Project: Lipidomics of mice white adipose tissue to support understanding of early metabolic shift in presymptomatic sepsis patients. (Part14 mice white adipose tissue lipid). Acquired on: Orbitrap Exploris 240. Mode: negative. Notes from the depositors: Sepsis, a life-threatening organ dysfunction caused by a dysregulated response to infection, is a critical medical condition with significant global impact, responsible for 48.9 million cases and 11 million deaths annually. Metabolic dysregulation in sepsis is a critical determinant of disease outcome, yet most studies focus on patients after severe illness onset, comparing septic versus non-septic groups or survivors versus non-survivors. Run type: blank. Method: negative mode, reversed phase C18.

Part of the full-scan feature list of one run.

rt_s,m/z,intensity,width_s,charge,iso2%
494,254.957,6.8e4,11,-,-
494,307.897,6.6e4,8,-,-
494,522.195,6.3e4,13,-,-
494,881.565,6.1e4,7,1,-
494,310.905,5.7e4,13,-,-
494,318.937,5.6e4,9,-,-
494,927.561,1.8e5,10,1,21
494,305.936,1.4e5,367,-,-
495,221.842,4.8e5,766,-,-
495,995.548,1.1e5,9,-,-
495,814.594,5.5e4,9,-,-
496,494.244,7.3e4,16,-,-
506,352.853,1.3e5,4,-,-
506,212.911,5.8e4,5,-,-
524,339.916,8.6e4,136,-,-
528,259.816,6.9e4,421,-,-
532,709.552,1.7e5,9,1,-
538,212.911,9.6e4,3,-,-
547,209.834,2.5e5,678,-,-
547,255.822,1.9e5,722,-,-
549,212.911,1.1e5,4,-,-
549,219.863,7.2e4,38,-,-
549,225.798,6.2e4,10,-,-
550,215.868,6.0e5,744,-,-
550,201.802,1.1e5,378,-,-
551,288.936,2.3e5,778,-,-
551,440.889,2.1e5,619,-,-
551,241.946,9.3e4,16,-,-
551,309.174,5.6e4,11,-,-
551,311.169,3.9e5,15,1,-
551,456.862,6.5e4,130,-,-
551,340.203,6.2e4,9,-,-
552,326.188,8.2e4,16,-,-
553,570.846,1.3e5,92,-,-
553,638.834,9.3e4,162,-,-
553,205.840,6.6e5,741,-,-
553,207.837,6.4e5,748,-,-
553,229.920,3.1e5,776,-,-
553,421.226,1.2e5,11,1,-
553,293.179,7.3e4,7,-,-
553,491.359,7.1e4,9,-,-
553,632.817,5.8e4,7,-,-
554,217.866,3.8e5,755,-,-
554,297.153,1.9e5,11,1,-
554,508.876,1.3e5,309,-,-
554,372.901,1.7e5,767,-,-
554,265.148,9.5e4,13,1,-
554,291.200,5.7e4,12,-,-
577,349.944,9.3e4,236,-,-
587,469.781,8.0e4,5,-,-
590,212.911,6.5e4,11,-,-
593,234.761,6.3e4,93,-,-
600,212.911,5.6e4,5,-,-
610,249.978,1.6e6,3,1,-
610,235.926,1.4e6,3,-,-
610,225.897,6.9e5,3,-,-
610,239.949,6.5e5,3,-,-
610,352.853,4.7e5,3,-,-
610,231.932,3.4e5,3,-,-
610,205.988,3.3e5,3,-,-
610,227.894,2.5e5,3,-,-
610,241.946,2.3e5,3,-,-
610,361.889,9.9e4,3,-,-
610,262.858,9.3e4,3,-,-
610,247.983,7.5e4,6,-,-
610,323.997,6.7e4,8,-,-
610,204.980,6.2e4,5,-,-
613,212.911,1.0e5,3,-,-
613,252.927,6.6e4,48,-,-
613,225.798,5.6e4,3,-,-
631,1104.112,8.2e4,10,-,-
633,1108.108,7.8e4,11,1,46
633,1095.217,5.7e4,11,1,105
634,1116.140,7.8e4,9,1,-
635,1106.109,1.3e5,9,1,-
635,1114.142,6.4e4,9,-,-
636,1105.113,8.2e4,9,-,-
640,232.764,8.0e4,163,-,-
646,469.781,6.1e4,4,-,-
654,305.936,1.4e5,239,-,-
662,339.916,9.5e4,151,-,-
670,225.799,5.8e4,4,-,-
676,550.799,5.8e4,18,-,-
676,488.828,5.5e4,4,-,-
701,248.900,8.9e4,348,-,-
703,456.862,6.2e4,125,-,-
704,351.941,7.1e4,81,-,-
713,341.913,9.9e4,226,-,-
724,230.843,6.7e4,228,-,-
740,303.939,2.1e5,246,-,-
740,489.829,9.9e4,538,-,-
748,294.885,9.3e4,537,-,-
748,321.904,1.0e5,508,-,-
768,469.781,1.7e5,7,-,-
768,212.911,1.6e5,3,-,-
768,352.853,1.6e5,5,-,-
768,225.799,1.0e5,5,-,-
768,227.796,7.2e4,4,-,-
768,482.811,6.1e4,21,-,-
768,618.786,5.5e4,27,-,-
769,433.871,6.8e4,16,-,-
784,273.827,9.5e4,22,-,-
786,275.824,8.9e4,77,-,-
787,228.846,9.7e4,308,-,-
787,297.908,7.3e4,28,-,-
787,310.905,6.7e4,33,-,-
789,494.106,2.6e5,33,1,36
789,261.892,3.3e5,513,-,-
789,492.109,2.7e5,30,-,-
789,339.200,2.4e5,21,1,-
789,297.869,1.4e5,288,-,-
789,456.132,7.4e4,26,-,-
790,221.889,2.2e5,284,-,-
790,608.192,1.3e5,32,-,-
790,218.817,1.2e5,42,-,-
790,220.814,1.2e5,32,-,-
790,566.146,6.2e4,9,-,-
791,301.863,5.7e4,24,-,-
792,1180.128,3.9e5,3,1,83
792,1178.129,2.6e5,3,1,-
792,1190.157,2.4e5,3,1,59
792,1100.273,2.2e5,3,1,62
792,1188.159,1.9e5,3,1,-
792,1099.272,1.7e5,4,-,-
792,239.060,1.2e5,13,-,-
792,232.915,7.2e4,223,-,-
792,1091.241,7.1e4,3,1,-
793,202.079,7.1e5,39,1,-
793,203.087,2.2e5,35,-,-
793,512.166,1.6e5,29,1,40
793,1169.237,1.5e5,3,1,98
793,1089.240,6.2e4,3,-,-
793,502.137,3.8e5,28,1,72
793,299.866,1.4e5,242,-,-
793,522.195,6.9e4,25,-,-
793,1167.258,6.5e4,5,-,-
794,494.244,8.2e4,26,-,-
794,608.330,5.5e4,27,-,-
795,344.885,6.1e4,26,-,-
795,574.177,9.5e4,33,1,-
795,225.798,7.7e4,5,-,-
796,606.195,1.5e5,33,-,-
796,493.111,8.2e4,22,-,-
797,263.889,2.4e5,427,-,-
797,607.328,1.2e5,44,-,-
797,420.068,6.6e4,29,-,-
798,259.934,8.8e4,283,-,-
798,576.863,8.0e4,111,-,-
798,307.898,6.6e4,50,-,-
799,565.281,6.6e4,27,-,-
800,619.223,7.1e4,42,-,-
801,300.902,7.0e4,18,-,-
801,616.224,2.5e5,51,-,-
801,308.908,1.1e5,192,-,-
801,544.184,6.9e4,21,-,-
801,607.198,5.6e4,20,-,-
802,242.943,4.5e5,854,-,-
802,751.379,9.2e4,3,-,-
803,747.384,3.1e5,4,1,92
803,757.412,1.5e5,3,1,47
803,626.253,1.3e5,30,-,-
803,770.391,5.9e4,3,-,-
803,628.250,6.2e4,31,-,-
804,599.528,6.8e4,9,-,-
804,492.361,6.7e4,33,-,-
804,446.102,1.5e5,41,-,-
804,355.158,5.9e4,22,-,-
805,310.931,2.4e5,358,-,-
805,609.557,1.6e5,13,1,-
805,626.547,9.8e4,10,1,-
805,677.545,6.2e4,14,-,-
805,501.859,5.7e4,23,-,-
806,576.174,7.4e4,31,-,-
807,219.892,2.2e5,116,-,-
807,203.074,9.6e4,27,-,-
808,618.221,2.0e5,52,-,-
808,418.071,1.9e5,31,-,-
808,491.359,1.9e5,41,-,-
808,644.850,6.8e4,20,-,-
808,368.889,1.1e5,16,-,-
809,416.074,2.0e5,33,-,-
809,617.226,1.0e5,46,-,-
810,692.339,1.2e5,3,-,-
810,223.886,7.6e4,42,-,-
813,444.105,1.6e5,41,-,-
818,1254.147,2.9e5,4,1,77
818,1264.177,2.1e5,3,1,51
818,1252.148,2.0e5,4,1,-
818,1173.290,1.5e5,3,1,-
818,1262.177,1.5e5,3,1,-
818,1243.261,1.1e5,3,1,96
818,223.028,1.0e5,29,-,-
818,313.078,5.8e4,23,-,-
832,737.593,6.2e4,10,-,-
837,1328.166,2.4e5,3,1,68
837,1326.168,1.6e5,3,1,-
837,1248.310,9.4e4,3,1,74
837,1336.196,8.9e4,3,1,-
837,1247.310,7.2e4,3,-,-
837,1317.280,7.2e4,3,1,110
844,637.588,9.1e4,7,1,-
846,720.370,8.7e4,4,-,-
851,688.263,7.0e4,63,-,-
853,1402.186,1.3e5,3,1,76
853,1323.325,9.3e4,3,1,-
853,1412.217,9.0e4,3,1,54
853,1400.186,6.9e4,3,1,-
853,1392.296,6.0e4,3,1,-
854,341.913,5.6e4,68,-,-
857,756.372,7.6e4,6,1,101
862,765.624,5.6e4,10,1,-
866,244.895,1.0e5,217,-,-
867,690.261,5.6e4,70,-,-
868,1476.204,9.3e4,4,1,82
868,1475.206,5.9e4,4,-,-
870,242.898,1.5e5,252,-,-
878,748.402,7.5e4,4,1,-
886,730.309,7.9e4,77,-,-
892,626.584,5.9e4,3,1,-
892,609.593,1.2e5,4,1,-
910,732.308,6.9e4,72,-,-
917,394.891,6.1e4,185,-,-
928,420.841,8.5e4,302,-,-
932,768.708,6.7e4,9,1,-
942,488.828,6.8e4,250,-,-
955,805.623,7.0e4,40,-,-
955,796.739,6.8e4,9,-,-
983,271.921,1.2e5,52,-,-
983,503.140,7.4e4,18,-,-
984,346.881,5.6e4,15,-,-
996,395.908,7.3e4,250,-,-
1011,491.359,1.5e5,12,1,-
1011,877.663,8.7e4,6,1,39
1012,572.852,7.1e4,40,-,-
1013,294.953,1.4e5,241,-,-
1013,329.085,7.2e4,7,1,-
1013,430.928,6.0e4,139,-,-
1013,226.966,1.7e5,250,-,-
1013,514.893,1.3e5,288,-,-
1013,582.880,1.3e5,103,-,-
1013,919.708,1.1e5,7,1,-
1013,650.867,8.9e4,106,-,-
1013,436.877,6.4e4,132,-,-
1013,609.557,6.3e4,7,1,-
1013,327.921,5.6e4,156,-,-
1013,640.838,5.5e4,10,-,-
1014,446.905,1.5e5,305,-,-
1014,362.941,1.3e5,245,-,-
1015,206.942,5.9e4,16,-,-
1021,305.936,8.7e4,237,-,-
1025,303.939,1.3e5,244,-,-
1046,504.864,6.7e4,24,-,-
1086,377.273,1.4e5,282,-,-
1092,277.184,7.5e4,138,-,-
1126,366.874,5.9e4,3,-,-
1128,492.362,5.8e4,74,-,-
1134,291.200,6.2e4,108,-,-
1138,265.148,7.6e4,202,-,-
1141,223.985,6.2e4,78,-,-
1148,340.203,6.9e4,154,-,-
1149,421.226,1.2e5,260,-,-
1150,379.156,9.0e4,260,-,-
1153,312.172,7.3e4,152,-,-
1169,326.188,8.5e4,279,-,-
1176,357.878,7.0e4,71,-,-
1180,544.185,9.3e4,131,-,-
1181,326.903,6.6e4,3,-,-
1182,554.213,5.5e4,32,-,-
1194,228.903,6.9e4,174,-,-
1198,391.897,8.2e4,160,-,-
1200,296.890,1.1e5,214,-,-
1201,394.891,1.0e5,3,-,-
1201,326.903,5.7e4,3,-,-
1203,281.950,5.8e4,137,-,-
1207,212.911,1.1e5,143,-,-
1209,500.852,7.8e4,93,-,-
1211,393.171,1.1e5,217,-,-
1212,298.887,7.8e4,169,-,-
1215,527.872,8.6e4,99,-,-
1222,264.030,5.8e4,52,-,-
1224,240.929,1.1e5,121,-,-
1224,469.913,1.3e5,110,-,-
1230,429.859,7.2e4,110,-,-
1230,325.906,5.5e4,50,-,-
1231,394.891,1.2e5,5,-,-
1235,663.846,7.8e4,58,-,-
1236,401.925,1.7e5,114,-,-
1237,255.922,8.5e4,203,-,-
1238,565.834,6.3e4,11,-,-
1239,502.850,5.8e4,22,-,-
1241,394.891,1.3e5,3,-,-
1241,326.903,7.6e4,3,-,-
1244,568.840,9.3e4,75,-,-
1245,407.187,6.9e4,120,-,-
1245,546.182,6.1e4,117,-,-
1246,333.938,2.5e5,128,-,-
1246,265.951,2.0e5,173,-,-
1247,432.865,6.4e4,28,-,-
1250,458.867,6.1e4,26,-,-
1252,323.909,1.1e5,191,-,-
1253,459.884,7.8e4,111,-,-
1255,238.932,2.9e5,222,-,-
1255,299.919,1.2e5,172,-,-
1256,364.877,7.1e4,137,-,-
1257,636.827,8.1e4,78,-,-
1257,435.894,1.5e5,66,1,-
1257,595.859,8.5e4,103,-,-
1258,374.906,2.5e5,106,-,-
1258,367.906,2.4e5,154,-,-
1258,704.814,6.5e4,18,-,-
1259,306.919,3.5e5,165,-,-
1259,578.869,2.5e5,53,-,-
1259,442.894,2.3e5,97,-,-
1259,537.901,1.3e5,105,-,-
1259,673.874,1.1e5,81,-,-
1259,308.917,1.1e5,95,-,-
1259,512.878,1.0e5,37,-,-
1259,621.859,8.1e4,7,-,-
1259,648.854,7.5e4,9,-,-
1259,488.887,5.5e4,9,-,-
1259,510.881,2.5e5,64,-,-
1259,714.843,1.9e5,9,1,30
1259,646.856,1.9e5,54,-,-
1259,605.888,1.5e5,69,-,-
1259,204.940,1.4e5,72,-,-
1259,526.855,8.5e4,9,-,-
1259,580.866,8.4e4,45,-,-
1259,893.807,7.7e4,8,-,-
1259,444.891,7.6e4,39,-,-
1259,284.924,7.5e4,7,-,-
1259,243.956,7.1e4,7,-,-
1259,701.809,6.8e4,5,-,-
1259,633.821,6.8e4,16,-,-
1259,354.909,6.7e4,7,-,-
1259,772.800,6.7e4,10,-,-
1260,215.868,3.2e5,5,-,-
1260,850.818,1.4e5,6,-,-
1260,352.911,1.0e5,7,-,-
1260,202.940,1.0e5,46,-,-
1260,556.874,8.2e4,7,-,-
1260,809.848,7.8e4,6,-,-
1260,420.899,6.6e4,7,-,-
1260,591.837,6.6e4,7,-,-
1260,216.937,6.5e4,7,-,-
1260,784.829,6.4e4,5,-,-
1260,986.795,6.1e4,7,-,-
1260,939.800,6.0e4,5,-,-
1260,206.942,5.9e4,23,-,-
1261,371.901,5.4e5,8,-,-
1261,439.888,4.3e5,7,-,-
1261,507.876,3.3e5,7,-,-
1261,643.850,2.8e5,7,-,-
1261,343.994,2.6e5,12,-,-
1261,575.863,2.3e5,7,-,-
1261,711.837,2.2e5,6,-,-
1261,779.824,2.2e5,5,-,-
1261,782.830,1.8e5,7,-,-
1261,847.811,1.6e5,6,-,-
1261,624.803,1.4e5,7,-,-
1261,233.931,1.3e5,12,-,-
1261,203.074,1.3e5,7,-,-
1261,757.831,1.2e5,5,-,-
1261,915.799,1.2e5,7,-,-
1261,918.805,1.2e5,6,-,-
1261,689.845,1.2e5,6,-,-
1261,825.819,1.2e5,5,1,-
1261,983.788,1.1e5,7,-,-
1261,1012.795,1.1e5,4,-,-
1261,1064.810,1.0e5,3,-,-
1261,379.931,9.9e4,7,-,-
1261,863.787,9.4e4,6,-,-
1261,553.873,8.9e4,6,-,-
1261,741.859,8.8e4,9,-,-
1261,692.790,8.4e4,5,-,-
1261,376.903,7.9e4,68,-,-
1261,1045.758,7.5e4,5,-,-
1261,624.861,7.0e4,8,-,-
1261,612.895,7.0e4,5,-,-
1261,402.884,6.8e4,9,-,-
1261,202.079,1.2e6,7,1,-
1261,792.860,4.7e5,4,1,-
1261,203.087,3.9e5,7,-,-
1261,634.890,3.7e5,5,1,18
1261,740.846,3.3e5,5,-,-
1261,702.878,3.0e5,5,1,19
1261,876.821,2.5e5,4,-,-
1261,770.865,2.3e5,5,1,-
1261,928.833,2.2e5,4,-,-
1261,990.803,1.6e5,5,-,-
1261,798.808,1.5e5,6,1,-
1261,866.797,1.3e5,6,-,-
1261,795.799,1.2e5,7,-,-
1261,594.844,1.1e5,15,-,-
1261,906.840,1.1e5,6,1,-
1261,659.824,1.1e5,4,-,-
1261,408.933,1.0e5,7,-,-
1261,571.869,1.0e5,5,-,-
1261,996.823,1.0e5,7,-,-
1261,841.794,9.7e4,9,-,-
1261,727.812,9.2e4,7,-,-
